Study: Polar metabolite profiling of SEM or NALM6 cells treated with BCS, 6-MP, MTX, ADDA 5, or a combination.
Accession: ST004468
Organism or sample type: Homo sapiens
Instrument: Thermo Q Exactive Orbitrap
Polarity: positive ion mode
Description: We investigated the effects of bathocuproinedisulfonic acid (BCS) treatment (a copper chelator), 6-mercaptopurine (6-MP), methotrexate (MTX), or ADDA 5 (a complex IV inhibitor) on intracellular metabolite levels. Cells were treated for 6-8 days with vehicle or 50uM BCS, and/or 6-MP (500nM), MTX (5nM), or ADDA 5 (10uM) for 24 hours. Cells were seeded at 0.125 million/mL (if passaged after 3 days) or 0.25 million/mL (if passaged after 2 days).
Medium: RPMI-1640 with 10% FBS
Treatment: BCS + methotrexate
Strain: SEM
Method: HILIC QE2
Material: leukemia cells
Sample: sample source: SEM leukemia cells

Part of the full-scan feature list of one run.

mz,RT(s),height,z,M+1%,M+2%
368.108,486,4.1e5,-,-,-
244.129,486,3.6e5,-,-,-
364.123,486,2.4e5,-,-,-
373.025,486,2.0e5,-,-,-
279.059,486,1.7e5,-,-,-
133.076,486,1.6e5,-,-,-
346.087,487,7.0e5,-,-,-
154.050,487,5.4e5,-,-,-
242.113,487,4.4e5,-,-,-
367.017,487,4.4e5,-,-,-
448.120,487,4.4e5,-,-,-
247.129,487,4.3e5,-,-,-
223.071,487,3.8e5,-,-,-
215.103,487,1.7e5,-,-,-
270.102,487,1.6e5,-,-,-
268.093,487,1.5e5,-,-,-
352.123,487,1.4e5,-,-,-
246.080,487,1.4e5,-,-,-
417.114,489,9.1e5,-,-,-
237.108,489,5.3e5,-,-,-
384.092,489,3.1e5,-,-,-
154.044,489,3.1e5,-,-,-
325.103,489,1.4e5,-,-,-
439.044,489,1.3e5,-,-,-
442.109,490,3.4e5,-,-,-
520.105,490,3.3e5,-,-,-
74.024,490,2.7e5,-,-,-
278.027,490,1.9e5,-,-,-
426.096,492,4.8e5,-,-,-
305.134,492,3.0e5,-,-,-
422.032,492,2.7e5,-,-,-
186.076,493,1.3e6,-,-,-
295.113,493,6.9e5,-,-,-
203.056,493,6.0e5,-,-,-
279.118,493,4.5e5,-,-,-
313.066,493,3.0e5,-,-,-
163.071,493,2.4e5,-,-,-
81.045,493,1.8e5,-,-,-
416.101,493,1.7e5,-,-,-
191.164,493,1.6e5,-,-,-
414.114,493,1.6e5,-,-,-
395.101,493,1.6e5,-,-,-
230.066,495,1.3e6,1,10,-
216.050,495,7.7e5,-,-,-
204.064,495,5.9e5,-,-,-
224.067,495,2.5e5,-,-,-
246.097,495,1.7e5,-,-,-
462.135,495,1.7e5,-,-,-
269.077,496,1.3e6,-,-,-
344.090,496,8.7e5,-,-,-
272.087,496,7.2e5,-,-,-
140.071,496,6.0e5,-,-,-
186.053,496,3.8e5,-,-,-
159.113,496,2.3e5,-,-,-
156.077,496,2.1e5,-,-,-
397.135,496,2.0e5,-,-,-
459.172,496,2.0e5,-,-,-
138.032,496,1.9e5,-,-,-
221.066,496,1.6e5,-,-,-
149.035,498,9.9e5,-,-,-
109.040,498,7.4e5,-,-,-
192.041,498,2.9e5,-,-,-
549.092,498,2.8e5,-,-,-
572.117,498,1.9e5,-,-,-
365.119,498,1.9e5,-,-,-
173.021,499,8.3e5,-,-,-
169.061,499,7.9e5,-,-,-
151.050,499,5.3e5,-,-,-
318.093,499,5.0e5,-,-,-
227.103,499,4.8e5,-,-,-
248.124,499,3.6e5,-,-,-
242.077,499,2.0e5,-,-,-
306.014,499,1.9e5,-,-,-
400.134,499,1.5e5,-,-,-
438.100,500,1.1e6,-,-,-
98.984,500,5.1e5,-,-,-
374.119,500,4.9e5,-,-,-
300.994,500,4.7e5,-,-,-
334.113,500,3.3e5,-,-,-
366.115,500,3.0e5,-,-,-
663.453,500,2.1e5,-,-,-
347.089,500,1.9e5,-,-,-
434.093,500,1.9e5,-,-,-
372.140,500,1.8e5,-,-,-
304.113,502,9.5e5,-,-,-
129.066,502,7.6e5,-,-,-
160.061,502,7.3e5,-,-,-
305.001,502,7.2e5,-,-,-
332.108,502,5.0e5,-,-,-
238.082,502,4.0e5,-,-,-
262.103,502,3.6e5,-,-,-
390.114,502,3.0e5,-,-,-
264.107,502,2.8e5,-,-,-
135.081,502,2.5e5,-,-,-
204.044,502,2.2e5,-,-,-
236.150,502,2.2e5,-,-,-
252.097,502,2.1e5,-,-,-
254.077,502,1.9e5,-,-,-
270.080,502,1.6e5,-,-,-
130.159,502,1.5e5,-,-,-
259.092,503,1.4e6,1,16,-
199.072,503,1.1e6,-,-,-
150.066,503,9.6e5,-,-,-
180.087,503,9.1e5,-,-,-
112.039,503,6.6e5,-,-,-
181.061,503,5.6e5,-,-,-
259.140,503,4.1e5,-,-,-
136.062,503,2.7e5,-,-,-
193.047,503,2.1e5,-,-,-
226.082,503,2.0e5,-,-,-
287.106,503,1.9e5,-,-,-
319.124,505,1.2e6,-,-,-
315.081,505,1.1e6,-,-,-
190.071,505,1.0e6,-,-,-
143.045,505,9.8e5,-,-,-
290.098,505,4.3e5,-,-,-
301.103,505,4.3e5,-,-,-
260.113,505,4.1e5,-,-,-
373.124,505,3.4e5,-,-,-
177.051,505,3.3e5,-,-,-
228.098,505,2.7e5,-,-,-
303.049,505,2.7e5,-,-,-
150.128,505,2.6e5,-,-,-
125.035,505,2.5e5,-,-,-
298.093,505,2.3e5,-,-,-
337.031,505,2.2e5,-,-,-
441.161,505,2.0e5,-,-,-
247.140,505,1.8e5,-,-,-
241.082,506,8.3e5,-,-,-
463.119,506,6.3e5,-,-,-
282.118,506,2.8e5,-,-,-
231.050,506,2.1e5,-,-,-
216.087,508,1.0e6,-,-,-
381.053,508,6.3e5,-,-,-
513.146,508,5.9e5,-,-,-
158.154,508,5.1e5,-,-,-
327.082,508,3.0e5,-,-,-
253.082,508,1.9e5,-,-,-
277.199,508,1.9e5,-,-,-
356.108,509,7.5e5,-,-,-
192.042,509,4.7e5,-,-,-
381.038,509,3.0e5,-,-,-
322.105,509,2.7e5,-,-,-
445.108,509,2.4e5,-,-,-
267.061,509,1.9e5,-,-,-
305.098,511,1.1e6,-,-,-
140.034,511,1.0e6,-,-,-
332.061,511,9.5e5,-,-,-
261.072,511,8.9e5,-,-,-
488.151,511,8.8e5,-,-,-
333.093,511,8.4e5,-,-,-
214.091,511,8.2e5,-,-,-
349.087,511,4.8e5,-,-,-
357.081,511,4.4e5,-,-,-
380.118,511,3.8e5,-,-,-
397.073,511,3.7e5,-,-,-
330.129,511,3.0e5,-,-,-
275.135,511,2.7e5,-,-,-
311.087,511,2.1e5,-,-,-
345.104,512,1.1e6,-,-,-
243.061,512,8.7e5,-,-,-
153.066,512,8.5e5,-,-,-
246.061,512,7.1e5,-,-,-
563.111,512,7.0e5,-,-,-
349.076,512,5.7e5,-,-,-
201.051,512,5.1e5,-,-,-
280.102,512,4.7e5,-,-,-
320.097,512,4.2e5,-,-,-
362.108,512,3.8e5,-,-,-
147.040,512,3.5e5,-,-,-
138.019,512,3.1e5,-,-,-
270.061,512,2.7e5,-,-,-
195.061,512,2.3e5,-,-,-
314.049,512,2.3e5,-,-,-
391.135,512,2.3e5,-,-,-
231.061,512,2.1e5,-,-,-
160.024,512,2.1e5,-,-,-
334.076,512,2.0e5,-,-,-
363.103,512,2.0e5,-,-,-
249.080,512,1.9e5,-,-,-
142.050,514,1.3e6,-,-,-
239.139,514,5.9e5,-,-,-
346.124,514,4.2e5,-,-,-
348.140,514,3.6e5,-,-,-
401.214,514,3.5e5,-,-,-
352.123,514,3.0e5,-,-,-
338.108,514,3.0e5,-,-,-
110.024,514,3.0e5,-,-,-
270.109,514,2.5e5,-,-,-
350.108,514,2.5e5,-,-,-
398.118,514,2.3e5,-,-,-
316.103,514,2.2e5,-,-,-
513.120,514,2.2e5,-,-,-
291.052,514,2.2e5,-,-,-
545.125,514,2.0e5,-,-,-
130.050,515,1.4e6,-,-,-
171.113,515,1.0e6,-,-,-
302.098,515,9.1e5,-,-,-
318.081,515,7.9e5,-,-,-
288.071,515,6.9e5,-,-,-
294.101,515,6.7e5,-,-,-
285.071,515,5.9e5,-,-,-
218.066,515,5.1e5,-,-,-
186.040,515,4.8e5,-,-,-
286.055,515,4.5e5,-,-,-
402.114,515,4.0e5,-,-,-
378.103,515,3.8e5,-,-,-
182.045,515,3.4e5,-,-,-
278.106,515,3.3e5,-,-,-
416.130,515,3.1e5,-,-,-
196.073,515,3.1e5,-,-,-
246.108,515,3.1e5,-,-,-
360.140,515,2.7e5,-,-,-
407.021,515,2.5e5,-,-,-
100.039,515,2.4e5,-,-,-
424.108,515,2.3e5,-,-,-
436.108,515,2.3e5,-,-,-
489.154,515,2.1e5,-,-,-
428.076,515,1.8e5,-,-,-
191.103,516,1.3e6,-,-,-
164.055,516,1.2e6,-,-,-
364.098,516,1.2e6,-,-,-
273.071,516,1.1e6,-,-,-
214.032,516,1.0e6,-,-,-
183.077,516,9.8e5,-,-,-
316.064,516,9.5e5,-,-,-
255.061,516,8.8e5,-,-,-
150.076,516,8.4e5,-,-,-
147.076,516,7.7e5,-,-,-
314.098,516,6.9e5,-,-,-
205.082,516,5.5e5,-,-,-
344.108,516,5.3e5,-,-,-
297.069,516,4.5e5,-,-,-
335.108,516,4.1e5,-,-,-
320.108,516,3.8e5,-,-,-
118.050,516,3.7e5,-,-,-
337.031,516,3.7e5,-,-,-
336.140,516,3.3e5,-,-,-
320.061,516,3.2e5,-,-,-
314.085,516,3.0e5,-,-,-
301.066,516,2.9e5,-,-,-
272.040,516,2.8e5,-,-,-
232.093,516,2.6e5,-,-,-
418.145,516,2.4e5,-,-,-
412.098,516,2.1e5,-,-,-
284.097,516,2.0e5,-,-,-
393.113,516,2.0e5,-,-,-
392.118,518,6.1e5,-,-,-
143.056,518,5.2e5,-,-,-
344.058,518,5.1e5,-,-,-
401.068,518,3.0e5,-,-,-
113.023,518,2.6e5,-,-,-
245.113,518,2.6e5,-,-,-
434.093,518,2.5e5,-,-,-
354.103,518,2.4e5,-,-,-
352.087,518,2.4e5,-,-,-
428.093,518,2.2e5,-,-,-
319.020,518,2.1e5,-,-,-
456.071,519,7.8e5,-,-,-
175.071,519,6.9e5,-,-,-
357.140,519,5.3e5,-,-,-
260.087,519,5.1e5,-,-,-
347.058,519,4.9e5,-,-,-
345.092,519,3.6e5,-,-,-
375.198,519,3.3e5,-,-,-
365.118,519,2.7e5,-,-,-
366.102,519,2.6e5,-,-,-
351.103,519,2.5e5,-,-,-
343.076,519,2.3e5,-,-,-
340.077,521,9.2e5,-,-,-
404.129,521,7.4e5,-,-,-
181.038,521,4.0e5,-,-,-
240.050,521,3.8e5,-,-,-
124.039,521,3.2e5,-,-,-
139.039,521,2.7e5,-,-,-
342.102,521,2.4e5,-,-,-
183.040,521,2.3e5,-,-,-
332.095,522,1.4e6,-,-,-
206.066,522,1.3e6,-,-,-
210.061,522,1.3e6,-,-,-
292.066,522,1.2e6,-,-,-
391.053,522,1.2e6,-,-,-
179.041,522,1.2e6,-,-,-
209.077,522,1.1e6,-,-,-
146.045,522,1.1e6,-,-,-
349.124,522,1.1e6,-,-,-
285.046,522,1.1e6,-,-,-
405.114,522,1.1e6,-,-,-
393.050,522,1.0e6,-,-,-
129.018,522,9.7e5,-,-,-
206.102,522,9.4e5,-,-,-
385.135,522,8.5e5,-,-,-
184.024,522,8.4e5,-,-,-
128.034,522,8.2e5,-,-,-
332.146,522,7.7e5,-,-,-
450.047,522,7.0e5,-,-,-
289.055,522,6.8e5,-,-,-
225.072,522,6.4e5,-,-,-
384.103,522,6.4e5,-,-,-
158.045,522,6.1e5,-,-,-
366.132,522,6.0e5,-,-,-
287.044,522,6.0e5,-,-,-
307.066,522,5.8e5,-,-,-
707.074,522,5.6e5,-,-,-
157.013,522,5.5e5,-,-,-
176.055,522,4.7e5,-,-,-
218.114,522,4.7e5,-,-,-
188.055,522,4.0e5,-,-,-
389.056,522,4.0e5,-,-,-
139.003,522,3.9e5,-,-,-
721.054,522,3.6e5,-,-,-
300.070,522,3.6e5,-,-,-
146.165,522,3.1e5,-,-,-
531.158,522,2.9e5,-,-,-
315.069,522,2.8e5,-,-,-
248.040,522,2.6e5,-,-,-
288.119,522,2.6e5,-,-,-
398.129,522,2.5e5,-,-,-
180.113,522,2.5e5,-,-,-
312.092,522,2.2e5,-,-,-
416.083,522,2.0e5,-,-,-
719.057,524,1.4e6,-,-,-
113.035,524,1.4e6,-,-,-
342.044,524,1.3e6,-,-,-
275.076,524,1.3e6,-,-,-
501.054,524,1.3e6,-,-,-
111.019,524,1.1e6,-,-,-
497.060,524,1.1e6,-,-,-
177.043,524,1.1e6,-,-,-
204.050,524,1.1e6,-,-,-
170.045,524,9.5e5,-,-,-
204.064,524,9.1e5,-,-,-
442.059,524,8.3e5,-,-,-
432.125,524,6.4e5,-,-,-
503.050,524,6.3e5,-,-,-
85.039,524,5.9e5,-,-,-
261.061,524,5.4e5,-,-,-
111.008,524,5.3e5,-,-,-
283.049,524,5.3e5,-,-,-
495.063,524,5.2e5,-,-,-
124.073,524,5.0e5,-,-,-
396.113,524,4.8e5,-,-,-
216.098,524,4.7e5,-,-,-
144.029,524,4.6e5,-,-,-
276.119,524,4.2e5,-,-,-
189.051,524,3.9e5,-,-,-
660.063,524,3.8e5,-,-,-
141.029,524,3.7e5,-,-,-
321.129,524,3.3e5,-,-,-
143.034,524,3.3e5,-,-,-
338.341,524,3.2e5,-,-,-
138.066,524,3.1e5,-,-,-
423.124,524,3.1e5,-,-,-
379.134,524,3.0e5,-,-,-
151.050,524,2.5e5,-,-,-
198.076,524,2.4e5,-,-,-
289.041,524,2.0e5,-,-,-
412.117,525,1.2e6,-,-,-
149.035,525,1.1e6,-,-,-
364.135,525,6.6e5,-,-,-
199.060,525,5.9e5,-,-,-
197.045,525,5.4e5,-,-,-
395.046,525,5.3e5,-,-,-
274.055,525,5.2e5,-,-,-
176.092,525,4.5e5,-,-,-
129.030,525,4.4e5,-,-,-
243.050,525,3.7e5,-,-,-
172.024,525,3.7e5,-,-,-
186.053,525,3.2e5,-,-,-
355.068,527,7.1e5,-,-,-
314.108,527,5.5e5,-,-,-
221.077,527,5.2e5,-,-,-
279.159,527,3.9e5,-,-,-
310.124,527,3.6e5,-,-,-
255.109,527,3.4e5,-,-,-
395.015,527,3.2e5,-,-,-
136.112,527,2.6e5,-,-,-
150.027,527,2.1e5,-,-,-
170.097,527,1.9e5,-,-,-
110.071,528,1.2e6,-,-,-
259.107,528,8.1e5,-,-,-
322.124,528,7.2e5,-,-,-
294.109,528,6.1e5,-,-,-
164.085,528,6.1e5,-,-,-
98.984,528,3.8e5,-,-,-
106.086,528,3.3e5,-,-,-
135.096,528,3.3e5,-,-,-
189.037,528,2.6e5,-,-,-
119.090,528,2.3e5,-,-,-
122.096,530,1.1e6,-,-,-
227.066,530,1.1e6,-,-,-
280.092,530,1.0e6,-,-,-
159.076,530,6.4e5,-,-,-
432.143,530,2.8e5,-,-,-
164.091,530,2.8e5,-,-,-
151.087,530,1.9e5,-,-,-
307.113,531,5.0e5,-,-,-
244.093,531,4.5e5,-,-,-
213.048,531,3.2e5,-,-,-
390.060,533,1.0e6,-,-,-
